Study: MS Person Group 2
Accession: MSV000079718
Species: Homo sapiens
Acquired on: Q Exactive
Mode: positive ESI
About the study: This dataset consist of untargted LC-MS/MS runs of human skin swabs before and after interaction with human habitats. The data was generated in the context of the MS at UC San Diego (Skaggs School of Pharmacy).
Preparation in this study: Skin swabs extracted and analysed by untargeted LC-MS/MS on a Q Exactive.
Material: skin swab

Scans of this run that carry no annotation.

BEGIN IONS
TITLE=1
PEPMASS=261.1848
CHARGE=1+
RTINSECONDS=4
81.9669 25
88.0223 36
110.9887 28
116.0542 47
149.0235 300
205.1247 117
261.1847 999
END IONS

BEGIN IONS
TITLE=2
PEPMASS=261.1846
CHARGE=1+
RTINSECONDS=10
95.0868 46
109.1023 35
149.0234 368
150.0289 41
151.8047 36
169.0383 36
175.1135 32
189.8482 34
205.1245 75
261.1847 999
END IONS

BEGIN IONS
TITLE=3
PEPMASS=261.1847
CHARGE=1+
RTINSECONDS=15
96.0211 32
116.0541 33
149.0233 338
205.1256 146
232.7549 41
261.1848 999
END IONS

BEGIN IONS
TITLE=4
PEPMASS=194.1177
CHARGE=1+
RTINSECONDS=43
89.0612 457
107.0496 75
107.0872 45
133.0861 124
135.0459 470
135.0824 83
138.0678 44
170.9758 44
177.0937 43
194.1207 999
END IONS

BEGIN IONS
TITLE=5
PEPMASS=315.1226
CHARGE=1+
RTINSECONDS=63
105.0351 210
149.0618 999
150.0632 117
END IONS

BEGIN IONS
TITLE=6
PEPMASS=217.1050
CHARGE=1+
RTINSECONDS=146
97.1026 44
105.0349 107
125.0973 46
154.9435 49
155.0716 31
172.9547 96
194.9433 432
195.9448 31
197.0145 28
217.1046 999
END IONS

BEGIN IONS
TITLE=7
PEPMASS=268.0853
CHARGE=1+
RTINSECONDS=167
105.0348 80
227.0588 439
245.0461 58
245.0694 999
246.0729 115
263.0801 542
END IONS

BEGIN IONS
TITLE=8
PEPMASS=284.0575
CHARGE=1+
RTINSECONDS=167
89.0603 133
133.0874 115
187.0067 65
239.1525 104
243.0350 94
245.0731 98
253.0890 91
261.0416 999
262.0448 141
263.0829 67
END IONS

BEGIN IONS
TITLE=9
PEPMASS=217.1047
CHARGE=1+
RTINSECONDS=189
97.1023 47
105.0339 135
172.9535 143
173.0833 32
176.9747 27
190.8340 18
190.9653 38
194.9430 180
197.0146 32
217.1046 999
END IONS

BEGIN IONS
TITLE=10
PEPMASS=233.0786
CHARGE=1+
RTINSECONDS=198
76.9723 89
84.9609 242
88.0227 96
99.9873 795
117.9978 649
188.9711 249
206.9818 322
211.9872 205
229.9986 203
233.0779 999
END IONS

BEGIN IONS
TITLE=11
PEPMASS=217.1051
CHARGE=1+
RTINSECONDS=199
97.1023 40
105.0350 142
125.0976 106
130.0329 30
154.9430 40
155.0719 29
172.9546 163
190.9650 41
194.9433 216
217.1045 999
END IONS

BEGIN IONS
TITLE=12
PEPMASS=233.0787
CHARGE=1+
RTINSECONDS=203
84.9610 239
88.0229 266
99.9874 931
117.9980 652
136.0096 234
188.9703 310
206.9792 407
211.9870 113
229.9969 125
233.0779 999
END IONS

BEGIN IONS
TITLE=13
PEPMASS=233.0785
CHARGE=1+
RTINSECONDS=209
84.9610 231
88.0225 93
99.9875 550
117.9978 565
136.0090 102
170.9602 60
188.9694 84
206.9816 245
222.9449 63
233.0782 999
END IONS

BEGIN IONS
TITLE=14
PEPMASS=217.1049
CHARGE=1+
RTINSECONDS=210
83.0866 40
97.1024 92
105.0346 27
125.0974 36
130.0325 25
157.0275 26
172.9542 117
194.9455 125
197.1271 21
217.1044 999
END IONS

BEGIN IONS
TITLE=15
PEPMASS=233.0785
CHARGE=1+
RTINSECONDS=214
84.9610 249
88.0224 110
99.9874 809
117.9976 555
136.0097 96
188.9709 351
206.9817 253
210.9533 108
211.9856 115
233.0782 999
END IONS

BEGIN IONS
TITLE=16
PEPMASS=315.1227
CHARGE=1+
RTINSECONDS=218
105.0351 208
149.0597 999
150.0652 129
END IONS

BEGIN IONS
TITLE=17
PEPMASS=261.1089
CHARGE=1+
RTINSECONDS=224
90.9773 416
95.0871 57
98.0844 51
116.0541 72
145.1021 60
149.0253 309
175.0296 56
205.9163 55
220.9366 74
261.1123 999
END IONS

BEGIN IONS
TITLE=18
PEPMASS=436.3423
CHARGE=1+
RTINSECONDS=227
149.0234 999
150.0279 135
167.0360 201
END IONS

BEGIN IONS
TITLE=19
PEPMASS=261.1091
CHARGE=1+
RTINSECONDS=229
90.9769 277
109.8429 40
149.0253 246
175.0298 80
214.2163 428
237.9113 57
261.1126 999
END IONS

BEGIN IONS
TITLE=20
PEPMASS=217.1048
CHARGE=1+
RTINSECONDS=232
97.1024 58
105.0349 155
107.0869 36
125.0972 59
172.9535 201
190.9657 59
194.9460 98
197.0147 43
203.1444 36
217.1047 999
END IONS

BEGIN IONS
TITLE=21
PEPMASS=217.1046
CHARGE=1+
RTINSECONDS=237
81.0710 27
92.0538 40
97.1024 28
105.0347 98
125.0971 36
154.9424 31
172.9543 125
190.9657 30
194.9458 28
217.1046 999
END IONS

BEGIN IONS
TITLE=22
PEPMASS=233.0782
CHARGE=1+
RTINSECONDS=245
76.9723 109
84.9608 118
88.0227 215
99.9874 954
117.9978 645
136.0094 203
188.9706 249
206.9818 364
229.9971 126
233.0782 999
END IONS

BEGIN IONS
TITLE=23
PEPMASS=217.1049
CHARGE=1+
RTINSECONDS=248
80.9489 28
105.0348 99
125.0974 27
154.9427 39
172.9549 91
190.9659 40
194.9449 31
197.0145 24
217.1046 999
END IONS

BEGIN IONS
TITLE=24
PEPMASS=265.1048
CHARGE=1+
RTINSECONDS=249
85.0659 95
95.0865 75
99.0451 95
123.0810 65
149.0976 66
209.1194 89
219.0925 101
220.9073 89
247.1357 66
265.1047 999
END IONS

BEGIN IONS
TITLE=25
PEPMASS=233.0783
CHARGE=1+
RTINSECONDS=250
76.9722 93
84.9611 108
88.0231 357
99.9875 999
117.9978 805
188.9712 320
206.9821 513
210.9520 95
211.9863 179
229.9973 99
END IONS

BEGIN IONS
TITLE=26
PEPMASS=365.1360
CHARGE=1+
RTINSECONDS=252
90.9775 358
202.9524 221
206.9301 501
224.9423 999
348.0617 312
END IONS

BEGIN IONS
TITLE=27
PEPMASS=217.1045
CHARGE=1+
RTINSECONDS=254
95.0503 38
97.1024 21
105.0347 89
125.0978 24
141.0019 34
154.9429 34
172.9527 157
194.9448 39
197.0134 24
217.1046 999
END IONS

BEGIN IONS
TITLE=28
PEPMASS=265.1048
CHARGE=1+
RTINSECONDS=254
99.0451 58
109.0662 55
121.1018 53
125.0978 47
135.0819 53
153.0934 42
209.1197 52
220.9082 64
249.1520 47
265.1086 999
END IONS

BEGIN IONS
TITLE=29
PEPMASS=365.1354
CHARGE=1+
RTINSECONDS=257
126.0535 97
206.9310 236
224.9412 219
240.2344 95
262.2157 72
307.2738 113
365.1350 999
END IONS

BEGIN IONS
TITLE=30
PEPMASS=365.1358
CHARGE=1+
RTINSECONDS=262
90.9778 95
206.9302 108
224.9420 286
319.1445 65
319.1935 66
365.1355 999
END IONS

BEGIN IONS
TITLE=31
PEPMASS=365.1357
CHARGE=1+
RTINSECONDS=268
79.0920 44
90.9780 65
206.9315 96
224.9426 267
251.2225 58
365.1351 999
END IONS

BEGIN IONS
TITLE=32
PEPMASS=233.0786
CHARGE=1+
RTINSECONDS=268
76.9722 71
88.0223 115
99.9872 598
117.9978 518
136.0094 74
188.9706 190
206.9801 320
211.9851 76
229.9976 63
233.0783 999
END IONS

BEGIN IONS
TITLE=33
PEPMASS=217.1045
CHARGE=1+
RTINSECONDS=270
105.0346 96
107.0865 18
124.9154 20
125.0981 20
130.0329 30
172.9536 115
190.9649 34
194.9454 29
197.0143 27
217.1045 999
END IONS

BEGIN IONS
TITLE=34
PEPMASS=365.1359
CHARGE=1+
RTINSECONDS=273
88.0908 47
188.9197 53
204.0373 47
206.9307 109
224.9431 221
357.4303 51
365.1350 999
END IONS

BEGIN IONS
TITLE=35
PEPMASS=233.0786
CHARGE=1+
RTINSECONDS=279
76.9722 90
84.9607 99
88.0228 104
99.9873 674
117.9980 819
136.0098 77
188.9708 300
206.9818 282
229.9974 76
233.0784 999
END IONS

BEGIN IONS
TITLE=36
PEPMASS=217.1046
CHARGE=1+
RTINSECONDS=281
93.0713 28
105.0349 93
107.0869 28
125.0972 50
154.9429 42
157.0276 35
172.9533 157
190.9645 28
203.1454 26
217.1047 999
END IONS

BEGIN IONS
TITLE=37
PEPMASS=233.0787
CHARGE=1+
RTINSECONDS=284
88.0225 131
99.9874 783
107.0862 86
117.9979 567
170.9585 68
174.1303 62
188.9707 293
206.9813 312
229.9972 71
233.0782 999
END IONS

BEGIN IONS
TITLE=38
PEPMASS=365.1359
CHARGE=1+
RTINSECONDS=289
88.0431 617
159.1021 642
206.9308 846
224.9420 999
243.0697 662
245.8390 671
245.9343 676
301.1805 794
318.9309 947
END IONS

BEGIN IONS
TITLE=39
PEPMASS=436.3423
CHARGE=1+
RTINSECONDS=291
149.0232 999
150.0282 52
167.0362 171
361.2541 47
END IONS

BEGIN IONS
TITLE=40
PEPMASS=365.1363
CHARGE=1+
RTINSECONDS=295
81.9471 36
90.9779 42
99.8806 37
273.1528 49
303.2350 50
365.1352 999
END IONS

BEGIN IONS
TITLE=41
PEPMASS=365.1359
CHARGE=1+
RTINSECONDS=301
93.9148 999
100.9015 910
185.8142 988
288.0488 993
END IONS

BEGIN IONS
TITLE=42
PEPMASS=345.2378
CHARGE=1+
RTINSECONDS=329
81.0709 7
90.9771 74
95.0170 7
95.0866 7
105.0346 7
163.0769 9
299.1959 115
300.1990 32
301.2189 19
345.2375 999
END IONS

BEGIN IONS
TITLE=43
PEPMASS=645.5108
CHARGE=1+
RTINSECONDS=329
89.0602 67
90.9772 56
299.1955 126
343.2220 58
344.2252 93
345.2023 110
345.2374 999
346.2411 218
END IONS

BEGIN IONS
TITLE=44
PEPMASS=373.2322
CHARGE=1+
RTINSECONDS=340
90.9760 538
327.2267 999
328.2300 248
329.2418 52
373.2324 214
END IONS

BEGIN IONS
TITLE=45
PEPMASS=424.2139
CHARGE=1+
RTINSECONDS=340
333.1517 86
335.1666 359
336.1769 92
337.1822 999
338.1856 258
339.1912 46
353.1767 88
355.1928 929
356.1958 250
378.2091 56
END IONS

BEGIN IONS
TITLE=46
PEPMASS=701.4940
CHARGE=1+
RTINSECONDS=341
90.9771 488
327.2267 999
328.2301 238
373.2322 981
374.2358 237
END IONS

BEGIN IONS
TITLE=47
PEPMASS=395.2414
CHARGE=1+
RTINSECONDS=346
81.0709 44
85.0772 57
89.0608 56
95.0868 134
109.1025 61
229.1610 60
303.2339 62
349.2352 382
350.2440 63
395.2420 999
END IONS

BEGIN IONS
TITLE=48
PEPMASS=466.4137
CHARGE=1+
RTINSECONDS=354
85.0773 167
85.1026 190
89.0603 999
97.1023 42
110.0729 41
133.0860 560
177.1145 144
239.1490 371
427.3242 45
449.3864 217
END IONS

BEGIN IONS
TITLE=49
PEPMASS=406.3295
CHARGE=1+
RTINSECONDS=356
85.0774 235
89.0606 98
323.1713 96
325.1847 93
341.1822 153
343.1922 592
360.3230 985
361.2103 259
361.3321 255
406.3284 999
END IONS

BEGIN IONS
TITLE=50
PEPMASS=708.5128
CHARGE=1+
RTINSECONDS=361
383.1401 296
439.2030 612
495.2657 999
496.2698 505
551.3274 488
552.3353 252
607.3906 519
608.3936 319
663.4537 409
664.4577 295
END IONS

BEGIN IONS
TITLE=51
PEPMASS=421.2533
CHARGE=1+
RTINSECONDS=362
335.1669 214
337.1824 226
339.1979 148
355.1924 214
357.2086 999
358.2119 280
359.2156 174
375.2185 550
376.2213 160
377.2262 104
END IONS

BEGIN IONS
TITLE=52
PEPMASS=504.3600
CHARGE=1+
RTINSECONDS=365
235.0516 305
291.1144 504
292.1224 96
347.1769 999
348.1811 335
403.2389 439
404.2496 165
459.3017 264
460.3130 127
504.3674 103
END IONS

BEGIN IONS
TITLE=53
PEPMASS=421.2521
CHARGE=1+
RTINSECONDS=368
189.0082 123
335.1730 193
337.1834 190
339.1992 163
355.1926 229
357.2084 999
358.2101 247
359.2070 205
375.2173 457
376.2288 114
END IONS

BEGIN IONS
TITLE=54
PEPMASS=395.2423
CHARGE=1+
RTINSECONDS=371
85.0661 42
85.0772 65
95.0867 43
110.0724 71
303.2332 78
306.2401 45
331.1806 137
349.2351 532
350.2446 75
395.2417 999
END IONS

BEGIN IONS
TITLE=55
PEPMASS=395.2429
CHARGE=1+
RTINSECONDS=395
81.0711 64
85.0775 62
101.0606 64
109.1024 62
110.0726 72
291.6848 68
349.1970 108
349.2413 429
350.2418 87
395.2415 999
END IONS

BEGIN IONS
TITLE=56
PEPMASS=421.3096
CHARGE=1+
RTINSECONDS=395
309.1846 58
310.1931 13
365.2473 180
366.2496 58
421.3095 999
END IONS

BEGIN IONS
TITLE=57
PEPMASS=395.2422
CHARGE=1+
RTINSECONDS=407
85.0771 37
110.0728 35
174.9918 55
206.1205 63
231.9213 35
303.2333 159
349.1964 63
349.2411 346
350.2441 57
395.2411 999
END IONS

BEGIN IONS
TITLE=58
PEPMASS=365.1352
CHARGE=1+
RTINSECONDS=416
110.0724 88
184.8899 62
241.1931 39
303.2371 71
319.2274 57
365.1355 999
END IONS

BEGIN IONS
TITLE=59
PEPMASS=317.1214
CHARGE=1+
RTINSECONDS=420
77.1071 18
80.9491 82
90.9779 26
109.1024 22
112.0876 28
149.0613 98
150.0639 51
190.9941 21
262.0419 26
317.1207 999
END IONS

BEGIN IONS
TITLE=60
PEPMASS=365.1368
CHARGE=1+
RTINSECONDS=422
154.8162 36
257.2291 33
303.2352 60
365.1362 999
END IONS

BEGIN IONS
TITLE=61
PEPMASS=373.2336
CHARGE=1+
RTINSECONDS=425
80.9492 45
90.9771 766
326.0270 44
327.2276 999
328.2315 324
END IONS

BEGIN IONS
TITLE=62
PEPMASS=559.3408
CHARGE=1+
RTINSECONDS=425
95.0503 55
128.9244 70
204.9545 92
222.9647 807
223.9704 84
224.9636 44
279.0273 999
280.0309 142
281.0301 65
335.0906 148
END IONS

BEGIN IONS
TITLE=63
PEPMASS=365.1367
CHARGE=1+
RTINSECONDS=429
90.0074 24
109.1011 23
110.0726 59
157.0306 23
162.9991 32
184.8909 51
275.7306 28
303.2342 46
319.2282 46
365.1359 999
END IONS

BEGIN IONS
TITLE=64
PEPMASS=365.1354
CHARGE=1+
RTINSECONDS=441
90.9777 34
95.0865 30
162.9993 28
184.8914 110
227.2373 28
231.0941 27
341.0747 27
365.1356 999
END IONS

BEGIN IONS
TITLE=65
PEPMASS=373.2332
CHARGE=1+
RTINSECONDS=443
90.9772 711
327.2266 999
328.2311 174
373.2335 299
END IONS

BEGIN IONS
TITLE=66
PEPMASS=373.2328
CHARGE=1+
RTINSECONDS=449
90.9772 741
327.1931 57
327.2269 999
328.2308 325
373.2384 209
END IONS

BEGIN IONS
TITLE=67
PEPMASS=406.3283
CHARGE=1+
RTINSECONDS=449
80.9490 82
105.0496 48
112.0883 58
135.0038 191
180.7879 50
203.0677 53
269.0441 50
360.3232 685
361.3331 291
406.3297 999
END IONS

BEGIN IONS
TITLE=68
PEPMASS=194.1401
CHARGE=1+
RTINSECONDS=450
85.0766 475
110.0716 611
111.0920 652
112.0874 999
136.0869 974
149.0822 546
152.1183 420
153.1153 543
177.1133 673
194.1428 599
END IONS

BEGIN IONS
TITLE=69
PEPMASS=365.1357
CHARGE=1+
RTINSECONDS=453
90.9778 29
109.0776 23
110.0725 50
184.8908 33
303.2344 31
322.2174 28
325.1791 41
349.8574 28
365.1353 999
END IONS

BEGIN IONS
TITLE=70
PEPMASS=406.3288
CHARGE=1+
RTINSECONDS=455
91.9285 77
135.0042 110
360.3240 983
361.3305 181
406.3284 999
END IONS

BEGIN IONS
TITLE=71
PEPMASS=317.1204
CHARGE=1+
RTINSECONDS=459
80.9484 282
82.9461 117
90.9780 86
110.0728 35
112.0876 28
149.0615 38
150.0645 35
150.1040 21
271.1685 25
317.1202 999
END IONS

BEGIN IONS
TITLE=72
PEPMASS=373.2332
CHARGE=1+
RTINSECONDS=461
90.9771 766
327.1927 70
327.2264 999
328.2312 206
373.2364 304
END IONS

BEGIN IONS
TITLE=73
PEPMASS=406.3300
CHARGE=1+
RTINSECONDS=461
80.9486 64
84.8736 47
87.0933 62
112.8879 50
135.0043 72
232.2835 49
255.0610 65
360.3241 821
361.3339 221
406.3300 999
END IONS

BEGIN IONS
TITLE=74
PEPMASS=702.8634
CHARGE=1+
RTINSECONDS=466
90.9771 414
158.9641 515
226.9514 999
294.9385 69
362.9261 204
430.9135 66
END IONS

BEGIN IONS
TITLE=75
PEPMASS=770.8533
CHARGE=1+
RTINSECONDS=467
80.9493 212
90.9772 493
145.1871 58
158.9642 459
216.9258 73
226.9513 999
246.2957 56
362.9285 121
432.8450 55
560.9650 66
END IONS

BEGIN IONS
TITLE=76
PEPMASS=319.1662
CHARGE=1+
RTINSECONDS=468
90.9780 35
149.0730 26
184.8890 206
234.8603 67
252.8803 29
256.8443 66
272.8589 25
274.8544 273
280.0739 26
319.1663 999
END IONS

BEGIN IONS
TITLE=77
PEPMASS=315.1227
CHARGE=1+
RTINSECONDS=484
105.0339 162
149.0597 999
150.0651 105
END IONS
